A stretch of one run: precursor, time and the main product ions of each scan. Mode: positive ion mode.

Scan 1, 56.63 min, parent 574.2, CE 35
177.0 (4.3)
301.2 (1.0)
363.0 (100.0)
385.2 (1.2)
444.1 (1.1)
519.1 (1.1)
539.5 (1.1)
552.2 (1.2)
556.1 (1.8)

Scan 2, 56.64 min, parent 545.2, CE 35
177.0 (4.7)
249.1 (1.0)
297.3 (1.6)
343.3 (1.1)
351.0 (1.7)
410.4 (1.2)
421.0 (1.3)
509.1 (1.2)
514.4 (1.9)
527.1 (100.0)
537.4 (1.4)

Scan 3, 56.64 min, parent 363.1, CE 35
117.0 (1.2)
122.8 (4.1)
140.9 (1.4)
144.9 (12.4)
150.1 (1.6)
168.9 (39.6)
177.0 (100.0)
194.0 (1.3)
201.1 (1.1)
205.1 (2.1)
233.0 (1.4)
255.1 (1.1)
273.1 (7.2)
283.0 (5.9)
299.0 (24.9)
301.0 (6.6)
309.2 (4.6)
317.0 (5.7)
319.1 (3.2)
327.1 (24.4)
344.9 (7.6)

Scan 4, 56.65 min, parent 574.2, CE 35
178.0 (14.5)
207.1 (2.9)
224.1 (4.8)
299.8 (4.6)
335.0 (3.4)
343.2 (5.7)
363.1 (73.5)
364.1 (100.0)
379.2 (2.6)
397.6 (2.5)
418.3 (3.2)
427.1 (2.5)
475.2 (6.0)
485.4 (4.0)
509.4 (6.2)
511.3 (3.4)
513.4 (5.7)
539.0 (4.2)
545.3 (3.8)
556.6 (14.5)
557.5 (16.5)
558.4 (5.5)

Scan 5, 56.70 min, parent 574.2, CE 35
168.9 (1.8)
177.1 (6.0)
195.2 (1.1)
273.0 (1.3)
299.0 (1.0)
300.8 (1.1)
309.1 (1.1)
326.9 (1.3)
345.1 (1.2)
362.9 (100.0)
363.6 (1.0)
514.4 (1.3)
539.0 (1.0)
555.5 (2.3)
556.5 (1.1)
557.2 (1.1)

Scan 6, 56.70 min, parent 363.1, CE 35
117.0 (1.1)
122.9 (4.7)
140.8 (2.9)
144.9 (10.8)
150.0 (1.5)
168.9 (43.2)
176.9 (100.0)
193.9 (1.9)
194.9 (1.2)
205.0 (1.8)
229.0 (1.2)
233.1 (1.1)
255.0 (1.3)
273.1 (5.9)
283.1 (3.9)
299.1 (25.9)
301.0 (4.9)
309.0 (3.4)
317.0 (4.8)
319.1 (2.2)
327.0 (23.0)
345.0 (8.7)

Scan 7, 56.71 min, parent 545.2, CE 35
176.9 (4.8)
205.0 (1.1)
297.2 (1.0)
310.5 (1.4)
313.3 (1.0)
342.1 (1.7)
351.1 (2.1)
353.0 (1.3)
421.3 (1.6)
454.3 (1.8)
485.4 (1.1)
527.2 (100.0)

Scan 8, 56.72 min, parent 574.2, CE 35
177.2 (5.1)
274.3 (1.7)
300.8 (1.6)
327.5 (3.4)
363.0 (74.8)
364.1 (100.0)
375.1 (2.6)
382.7 (3.5)
440.9 (2.9)
450.9 (1.9)
455.2 (1.8)
515.0 (2.2)
525.8 (1.7)
528.6 (5.8)
531.3 (6.1)
539.2 (4.1)
543.4 (4.1)
556.5 (8.5)
557.2 (16.1)
557.9 (1.6)
565.4 (3.8)
574.1 (2.0)

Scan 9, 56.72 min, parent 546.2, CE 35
162.2 (1.3)
169.3 (1.2)
177.0 (2.6)
178.1 (2.7)
229.0 (1.3)
247.1 (1.9)
287.2 (1.1)
333.4 (1.3)
337.5 (1.4)
343.0 (1.2)
348.9 (16.7)
350.9 (1.2)
366.0 (1.4)
416.9 (1.2)
439.3 (1.3)
457.2 (1.5)
476.3 (1.3)
500.2 (2.7)
501.9 (1.4)
526.2 (1.9)
528.0 (100.0)
528.8 (1.9)

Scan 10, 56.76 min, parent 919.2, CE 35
287.0 (100.0)

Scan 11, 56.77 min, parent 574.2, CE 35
176.7 (2.8)
178.0 (5.3)
207.1 (2.6)
220.2 (2.8)
273.0 (2.5)
285.1 (2.5)
300.0 (3.5)
327.2 (3.0)
328.1 (1.7)
363.0 (74.2)
364.0 (100.0)
401.2 (3.7)
437.1 (2.5)
441.1 (2.5)
484.4 (2.4)
511.2 (1.7)
514.7 (2.3)
529.1 (3.6)
531.4 (3.2)
540.0 (1.8)
556.5 (8.9)
557.2 (13.4)

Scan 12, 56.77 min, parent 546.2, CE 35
177.0 (4.0)
207.2 (2.2)
217.9 (1.6)
249.0 (1.9)
256.9 (2.2)
277.3 (2.0)
291.2 (1.9)
329.0 (1.6)
349.1 (39.4)
363.9 (2.3)
373.2 (1.8)
398.4 (1.5)
422.4 (1.5)
432.9 (1.7)
471.1 (1.5)
487.5 (1.9)
492.8 (1.7)
503.4 (1.6)
510.6 (6.6)
527.5 (15.6)
528.1 (100.0)
529.5 (1.5)

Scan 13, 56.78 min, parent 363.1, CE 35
122.8 (5.6)
123.9 (2.5)
140.8 (3.2)
145.1 (5.3)
146.0 (6.0)
169.0 (39.1)
170.0 (24.9)
176.9 (64.6)
177.9 (100.0)
230.1 (2.6)
234.1 (2.7)
274.2 (8.1)
284.2 (5.6)
300.0 (40.0)
301.3 (3.1)
302.1 (7.9)
310.1 (4.1)
318.1 (5.8)
320.0 (4.1)
328.0 (39.8)
345.4 (6.6)
346.1 (20.0)

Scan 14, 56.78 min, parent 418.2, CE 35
127.0 (7.5)
135.0 (100.0)
151.0 (6.6)
161.0 (6.3)
169.1 (7.9)
225.2 (10.5)
230.3 (9.2)
231.1 (10.3)
247.0 (7.8)
248.9 (19.3)
260.9 (15.1)
283.9 (78.7)
319.0 (6.0)
337.1 (61.8)
354.2 (25.6)
355.2 (71.7)
365.2 (26.9)
369.3 (19.7)
383.2 (18.3)
400.2 (34.3)
400.9 (23.5)
409.1 (19.0)

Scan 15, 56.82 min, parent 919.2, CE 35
287.1 (100.0)
625.3 (1.4)

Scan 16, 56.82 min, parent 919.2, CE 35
287.0 (100.0)
288.0 (21.3)
625.1 (1.2)
787.4 (1.6)

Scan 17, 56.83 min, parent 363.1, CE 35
122.8 (5.7)
123.9 (3.1)
144.8 (5.4)
145.9 (10.9)
149.9 (2.4)
153.0 (2.5)
168.9 (50.1)
170.0 (34.4)
177.0 (82.3)
178.0 (100.0)
258.2 (2.9)
274.1 (9.6)
284.2 (11.0)
300.0 (48.1)
301.3 (3.7)
302.2 (6.5)
310.2 (8.1)
318.0 (4.7)
320.2 (4.2)
328.0 (36.8)
345.4 (3.7)
346.1 (18.6)

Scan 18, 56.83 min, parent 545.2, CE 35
163.0 (3.4)
176.1 (1.2)
177.0 (1.1)
227.6 (1.4)
235.4 (1.1)
301.8 (1.2)
347.7 (2.0)
349.0 (27.8)
352.0 (6.3)
367.2 (1.7)
382.7 (1.1)
400.2 (1.4)
422.2 (1.5)
453.9 (2.7)
457.4 (1.7)
468.3 (1.2)
484.2 (2.0)
499.2 (1.3)
499.9 (1.7)
515.4 (1.6)
528.1 (100.0)
529.0 (4.1)

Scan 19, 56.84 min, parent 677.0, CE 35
207.1 (61.7)
220.9 (70.2)
240.9 (42.4)
351.3 (50.5)
353.3 (33.7)
395.2 (100.0)
396.1 (91.6)
460.3 (62.4)
483.0 (55.5)
487.1 (55.5)
512.1 (98.3)
540.5 (58.3)
556.3 (33.5)
586.9 (38.9)
598.6 (47.9)
605.1 (96.7)
613.9 (31.9)
631.1 (67.1)
633.4 (58.5)
641.2 (96.6)
658.3 (81.1)
659.0 (83.4)

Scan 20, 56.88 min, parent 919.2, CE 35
287.0 (100.0)

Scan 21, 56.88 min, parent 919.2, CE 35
287.0 (100.0)
288.1 (26.1)

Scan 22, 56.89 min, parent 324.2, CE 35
212.0 (2.8)
268.2 (100.0)
306.3 (1.1)

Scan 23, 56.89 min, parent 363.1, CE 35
122.9 (4.7)
140.8 (7.9)
144.9 (12.5)
145.9 (6.0)
168.9 (41.6)
170.0 (24.4)
176.9 (76.2)
178.0 (100.0)
205.1 (3.9)
265.3 (2.7)
274.1 (9.6)
283.3 (2.6)
284.0 (5.2)
300.0 (48.5)
301.3 (3.7)
302.0 (8.4)
310.1 (9.2)
318.2 (7.2)
320.1 (4.4)
328.1 (39.1)
345.4 (4.5)
346.0 (14.5)

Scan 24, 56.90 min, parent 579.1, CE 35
190.9 (1.8)
199.1 (1.3)
217.1 (2.6)
227.1 (1.8)
250.9 (1.1)
268.6 (1.1)
307.0 (1.1)
341.2 (1.5)
371.0 (1.3)
384.9 (2.4)
403.1 (100.0)
421.3 (1.3)
464.4 (1.3)
506.2 (1.5)
535.0 (2.4)
536.0 (1.0)
542.2 (1.1)
543.2 (2.6)
559.4 (1.3)
560.7 (1.7)

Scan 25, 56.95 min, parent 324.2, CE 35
212.1 (3.1)
268.2 (100.0)
306.2 (1.1)

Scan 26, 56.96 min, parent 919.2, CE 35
287.1 (100.0)
288.1 (17.1)
581.1 (1.2)

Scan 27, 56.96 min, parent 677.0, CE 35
206.9 (15.7)
233.1 (17.1)
241.0 (15.8)
303.3 (13.0)
314.3 (25.4)
327.0 (11.7)
427.0 (42.1)
439.3 (19.8)
489.8 (25.2)
493.2 (29.8)
538.2 (8.2)
547.2 (42.0)
562.2 (19.7)
600.2 (13.2)
602.2 (12.4)
608.8 (49.9)
612.1 (32.0)
615.3 (14.0)
616.6 (19.2)
631.4 (17.0)
643.2 (13.1)
659.4 (100.0)

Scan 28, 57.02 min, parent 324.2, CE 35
212.0 (3.2)
268.1 (100.0)

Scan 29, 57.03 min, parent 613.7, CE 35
284.9 (30.2)
355.0 (15.0)
385.5 (16.1)
411.3 (13.6)
435.3 (100.0)
449.1 (22.5)
450.3 (14.8)
452.8 (24.5)
467.3 (37.5)
485.2 (16.7)
521.2 (22.8)
523.3 (16.1)
539.3 (18.1)
548.9 (13.4)
558.9 (18.5)
564.1 (70.5)
569.4 (26.2)
572.2 (32.5)
577.3 (23.3)
582.3 (73.7)
595.2 (19.5)
596.0 (43.9)

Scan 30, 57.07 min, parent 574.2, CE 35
169.0 (3.6)
176.9 (5.6)
283.3 (2.0)
299.1 (1.1)
326.9 (3.5)
337.0 (1.7)
363.0 (100.0)
411.2 (1.7)
427.3 (1.1)
443.3 (1.2)
476.2 (1.0)
538.1 (2.8)
539.3 (2.0)
541.4 (1.8)
555.3 (2.1)
556.4 (4.5)

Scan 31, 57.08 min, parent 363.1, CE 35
116.9 (1.6)
122.8 (3.9)
140.9 (3.6)
144.9 (11.9)
168.9 (50.4)
176.9 (100.0)
194.2 (2.1)
195.0 (2.0)
205.1 (3.1)
207.1 (1.9)
233.0 (1.6)
257.1 (1.8)
273.1 (7.0)
283.1 (6.7)
299.0 (32.2)
301.0 (11.0)
309.1 (3.6)
317.1 (6.1)
319.1 (3.4)
327.1 (28.1)
344.3 (2.6)
345.1 (11.3)

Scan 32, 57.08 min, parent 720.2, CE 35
282.0 (76.8)
291.1 (16.8)
295.1 (1.1)
299.3 (1.3)
323.1 (29.5)
420.0 (100.0)
429.2 (8.5)
444.1 (2.0)
459.4 (4.2)
461.0 (80.1)
541.2 (1.5)
554.5 (4.8)
581.9 (8.9)
595.1 (1.8)
599.2 (4.6)
637.3 (1.1)
640.7 (1.5)
644.2 (1.7)
683.9 (1.4)
701.2 (3.1)
701.9 (2.1)
703.0 (1.1)

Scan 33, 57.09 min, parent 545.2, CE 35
176.9 (9.8)
197.3 (2.4)
260.0 (2.5)
282.9 (2.4)
296.3 (3.0)
307.1 (4.0)
311.2 (3.9)
353.2 (2.3)
380.3 (1.8)
416.4 (3.4)
423.5 (1.3)
425.2 (1.4)
482.4 (1.4)
500.7 (3.3)
504.0 (1.6)
505.4 (1.6)
511.0 (1.6)
513.1 (1.4)
521.9 (1.4)
527.1 (100.0)
528.7 (3.1)
536.0 (6.6)

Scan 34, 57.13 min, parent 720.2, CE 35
201.9 (1.5)
258.8 (1.2)
282.1 (74.9)
291.1 (19.2)
299.1 (4.3)
323.1 (28.0)
420.0 (100.0)
429.2 (6.2)
454.2 (2.8)
461.0 (95.6)
461.6 (2.4)
539.8 (1.3)
555.2 (2.3)
582.1 (6.0)
683.7 (1.8)
702.0 (2.0)
702.7 (3.5)
704.5 (1.3)
707.3 (5.4)

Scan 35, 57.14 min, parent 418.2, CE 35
126.9 (7.4)
133.0 (3.3)
135.0 (100.0)
144.8 (7.4)
183.1 (3.2)
230.4 (3.4)
231.0 (13.2)
248.2 (4.4)
249.0 (20.0)
261.2 (7.0)
284.1 (10.6)
337.1 (9.0)
347.1 (3.1)
355.1 (36.6)
365.2 (11.3)
368.6 (3.6)
369.4 (4.6)
371.9 (4.0)
372.6 (3.2)
373.3 (6.8)
383.1 (9.0)
400.3 (9.0)

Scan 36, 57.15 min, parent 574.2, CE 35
177.1 (9.7)
195.0 (3.4)
267.3 (6.8)
299.2 (6.3)
332.8 (5.8)
349.0 (2.3)
363.1 (100.0)
369.0 (2.3)
424.4 (2.3)
425.3 (2.1)
484.2 (3.0)
487.4 (3.5)
489.3 (2.6)
502.1 (2.3)
511.3 (4.5)
512.2 (2.8)
513.0 (5.1)
514.5 (5.3)
530.3 (5.2)
555.7 (2.2)
556.5 (2.0)
564.9 (3.2)

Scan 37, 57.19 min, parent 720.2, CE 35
282.1 (61.5)
291.0 (13.0)
295.1 (1.2)
298.9 (3.2)
323.0 (29.7)
323.6 (1.2)
420.1 (100.0)
429.2 (13.2)
461.0 (67.6)
526.3 (1.8)
529.1 (1.3)
540.2 (1.6)
567.1 (2.4)
581.3 (1.3)
582.1 (6.7)
598.8 (5.8)
656.1 (3.3)
682.9 (2.5)
692.6 (1.3)
702.0 (2.9)
720.2 (1.5)

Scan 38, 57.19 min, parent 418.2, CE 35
126.9 (9.9)
135.0 (100.0)
144.8 (7.2)
167.1 (3.4)
176.9 (2.3)
189.0 (3.1)
212.9 (3.9)
214.9 (2.6)
230.9 (19.1)
243.2 (5.3)
248.8 (24.8)
261.0 (6.4)
284.1 (10.5)
337.2 (6.5)
347.4 (2.2)
354.5 (2.7)
355.2 (21.8)
365.2 (7.9)
368.8 (3.9)
383.1 (10.8)
387.3 (2.3)
400.3 (4.3)

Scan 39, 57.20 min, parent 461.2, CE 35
291.1 (17.6)
323.1 (100.0)
429.3 (3.7)
444.4 (1.0)
451.9 (1.1)

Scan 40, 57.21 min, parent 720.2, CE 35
282.0 (55.9)
283.1 (15.4)
291.3 (7.2)
292.2 (6.1)
298.0 (6.3)
298.8 (4.6)
300.0 (7.5)
323.2 (24.2)
324.3 (8.4)
394.4 (4.2)
420.0 (100.0)
421.0 (60.1)
429.1 (11.5)
430.1 (5.4)
446.2 (3.5)
461.0 (52.1)
462.1 (47.0)
542.0 (5.0)
599.7 (13.9)
675.6 (3.6)
702.5 (9.1)
703.2 (10.6)

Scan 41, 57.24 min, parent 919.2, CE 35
287.1 (100.0)

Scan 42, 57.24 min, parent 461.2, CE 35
291.1 (19.3)
311.6 (1.5)
323.2 (100.0)
346.3 (1.0)
415.6 (1.1)
417.7 (1.4)
429.2 (4.9)

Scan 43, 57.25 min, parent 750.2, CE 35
265.2 (26.5)
300.1 (31.0)
397.1 (19.3)
440.6 (66.7)
468.1 (21.9)
522.9 (11.0)
570.1 (30.9)
653.7 (24.6)
679.3 (33.1)
688.6 (32.4)
692.4 (18.8)
710.0 (11.7)
712.4 (15.0)
731.4 (100.0)
732.5 (22.5)

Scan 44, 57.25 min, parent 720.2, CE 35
218.0 (4.2)
282.0 (86.6)
283.0 (33.3)
291.1 (12.5)
292.1 (7.8)
299.1 (5.8)
323.1 (31.5)
324.2 (15.8)
419.9 (100.0)
421.1 (92.0)
429.8 (3.6)
461.0 (64.5)
462.0 (54.9)
484.3 (4.5)
525.9 (3.7)
541.4 (6.0)
582.0 (4.9)
600.1 (3.5)
675.0 (6.9)
702.2 (13.2)
702.9 (4.5)
703.7 (5.6)

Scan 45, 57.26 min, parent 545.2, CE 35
177.0 (3.8)
189.0 (2.3)
294.7 (4.9)
296.2 (2.4)
309.2 (5.4)
333.0 (4.8)
355.8 (3.6)
365.3 (6.7)
378.7 (3.1)
387.3 (4.8)
411.1 (4.1)
415.3 (6.3)
420.2 (4.2)
424.2 (4.8)
476.0 (2.4)
484.2 (7.4)
485.0 (5.9)
500.2 (4.9)
509.6 (3.6)
527.0 (100.0)
527.9 (2.9)
535.9 (13.0)

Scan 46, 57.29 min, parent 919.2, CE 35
287.0 (100.0)
625.2 (1.2)

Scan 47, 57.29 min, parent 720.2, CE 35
282.0 (73.8)
283.0 (24.4)
291.0 (11.2)
292.3 (10.5)
300.0 (10.6)
323.1 (22.9)
324.2 (24.2)
337.3 (5.2)
419.9 (100.0)
420.9 (87.7)
430.6 (5.3)
461.0 (74.3)
462.1 (84.4)
479.0 (5.7)
573.2 (5.5)
582.2 (10.4)
583.0 (7.3)
599.7 (9.5)
625.1 (6.2)
680.8 (5.6)
702.3 (11.0)
703.3 (7.8)

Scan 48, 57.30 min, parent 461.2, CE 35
291.2 (14.6)
301.0 (1.2)
309.3 (1.7)
313.2 (1.0)
323.2 (100.0)
328.4 (1.6)
332.9 (1.3)
337.1 (1.1)
373.1 (1.0)
429.2 (5.3)
431.2 (1.4)
442.6 (4.1)
443.3 (6.7)
444.1 (1.6)

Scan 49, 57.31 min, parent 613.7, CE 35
319.1 (27.8)
329.0 (25.0)
363.2 (35.3)
365.4 (29.6)
367.6 (19.8)
381.0 (24.6)
382.3 (21.6)
397.3 (31.7)
463.6 (29.6)
467.4 (24.6)
473.0 (44.1)
485.1 (40.6)
556.4 (20.4)
564.1 (45.6)
567.6 (19.1)
573.0 (31.6)
578.6 (18.5)
581.1 (71.0)
582.2 (65.1)
586.3 (43.1)
595.3 (100.0)
596.0 (30.8)

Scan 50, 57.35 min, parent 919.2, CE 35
287.0 (100.0)

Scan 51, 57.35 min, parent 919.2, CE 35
287.0 (100.0)
288.1 (29.9)

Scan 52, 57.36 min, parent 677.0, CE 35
274.9 (14.3)
320.1 (10.1)
343.3 (11.6)
354.3 (10.6)
357.1 (16.1)
396.0 (9.6)
413.3 (9.1)
418.5 (10.6)
428.2 (7.6)
442.9 (10.6)
530.1 (16.4)
532.1 (22.7)
577.5 (23.8)
588.2 (12.6)
590.1 (8.1)
603.0 (9.8)
604.5 (11.7)
631.0 (19.8)
644.2 (13.6)
645.4 (12.6)
658.1 (100.0)
659.1 (20.9)

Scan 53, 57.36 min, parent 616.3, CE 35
215.1 (100.0)
233.2 (32.8)
264.1 (8.3)
273.1 (6.8)
295.3 (6.5)
403.3 (9.9)
426.6 (8.9)
437.1 (9.0)
445.0 (7.4)
463.0 (9.1)
469.1 (7.6)
487.0 (18.7)
498.9 (43.0)
516.2 (26.8)
542.1 (13.1)
554.6 (14.4)
556.1 (14.1)
570.3 (6.5)
579.7 (13.6)
598.3 (21.5)
598.9 (7.5)
608.0 (7.9)

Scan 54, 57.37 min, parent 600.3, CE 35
193.1 (4.0)
195.0 (6.6)
241.1 (9.3)
275.1 (34.8)
293.2 (9.1)
307.7 (3.1)
370.2 (6.6)
371.3 (14.0)
388.1 (3.0)
419.9 (2.8)
435.2 (19.2)
453.2 (100.0)
454.0 (2.5)
471.2 (45.0)
477.3 (2.6)
489.2 (3.9)
507.3 (3.3)
525.3 (5.1)
564.3 (21.8)
567.1 (2.3)
582.2 (63.1)
583.4 (2.8)

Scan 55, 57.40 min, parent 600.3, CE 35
193.1 (2.7)
195.1 (11.1)
211.0 (5.8)
241.0 (8.5)
275.1 (28.2)
293.3 (8.8)
324.1 (3.6)
368.2 (2.6)
370.6 (11.5)
371.3 (6.8)
388.1 (7.8)
435.3 (14.3)
453.2 (100.0)
471.2 (51.6)
489.2 (3.8)
507.2 (6.5)
519.2 (3.2)
525.3 (10.9)
554.0 (3.7)
564.3 (22.2)
581.6 (8.7)
582.3 (77.0)

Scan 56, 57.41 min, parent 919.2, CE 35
287.0 (100.0)
288.1 (21.7)
580.9 (1.4)
625.2 (1.0)
874.8 (1.1)
877.7 (1.8)
893.8 (1.0)

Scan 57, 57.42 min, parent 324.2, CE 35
212.0 (3.7)
268.1 (100.0)
306.1 (1.5)

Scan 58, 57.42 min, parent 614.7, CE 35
259.3 (19.1)
271.9 (19.0)
285.3 (24.3)
323.2 (24.3)
374.0 (22.8)
395.8 (28.1)
416.3 (21.9)
427.4 (24.5)
450.2 (27.6)
467.2 (31.9)
485.8 (31.8)
495.6 (19.2)
518.7 (20.0)
541.0 (16.9)
542.3 (25.2)
564.2 (87.2)
565.3 (16.8)
567.1 (34.8)
582.2 (49.7)
586.4 (47.6)
596.2 (100.0)
597.4 (40.1)

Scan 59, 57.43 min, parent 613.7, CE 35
201.2 (51.1)
217.1 (27.0)
218.2 (26.3)
267.1 (41.6)
293.2 (51.2)
343.2 (63.9)
349.5 (45.9)
355.3 (31.4)
426.3 (54.8)
427.4 (75.8)
435.3 (42.3)
449.5 (40.3)
452.3 (24.8)
467.3 (100.0)
483.9 (32.9)
507.0 (27.7)
510.7 (80.1)
550.4 (62.1)
576.9 (57.3)
582.0 (69.5)
595.2 (60.4)
604.6 (48.9)

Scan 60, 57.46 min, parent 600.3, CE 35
194.9 (3.0)
241.1 (13.8)
257.3 (2.4)
275.2 (28.6)
293.2 (7.7)
307.9 (2.6)
309.1 (1.9)
332.4 (2.0)
350.2 (2.9)
370.1 (7.9)
371.2 (16.1)
388.1 (7.6)
435.3 (15.8)
453.2 (100.0)
471.2 (53.6)
479.0 (1.8)
489.1 (2.6)
507.2 (6.8)
521.2 (2.2)
525.3 (14.6)
564.3 (25.2)
582.2 (92.7)

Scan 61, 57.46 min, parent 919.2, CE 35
287.1 (100.0)
288.1 (21.5)
626.2 (1.8)
876.6 (1.1)

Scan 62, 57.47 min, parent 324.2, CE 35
212.1 (2.9)
268.1 (100.0)
306.2 (1.7)
308.2 (1.0)

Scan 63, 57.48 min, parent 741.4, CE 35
257.2 (68.4)
285.1 (48.9)
287.1 (36.9)
341.4 (22.0)
432.3 (73.2)
433.0 (70.8)
447.6 (35.4)
472.3 (57.7)
483.3 (36.6)
544.3 (22.3)
561.4 (24.4)
620.2 (26.9)
643.5 (30.5)
662.9 (100.0)
677.3 (73.3)
678.5 (88.0)
694.5 (21.9)
695.2 (23.3)
721.4 (41.9)
723.1 (86.9)
733.0 (31.8)
741.6 (25.8)

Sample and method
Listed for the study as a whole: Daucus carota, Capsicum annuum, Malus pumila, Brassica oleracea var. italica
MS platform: LTQ-FT (Thermo Fisher Scientific)
This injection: tissue: root; organism: Daucus carota; isolate: KDRI2022_SE62_KP004
Project: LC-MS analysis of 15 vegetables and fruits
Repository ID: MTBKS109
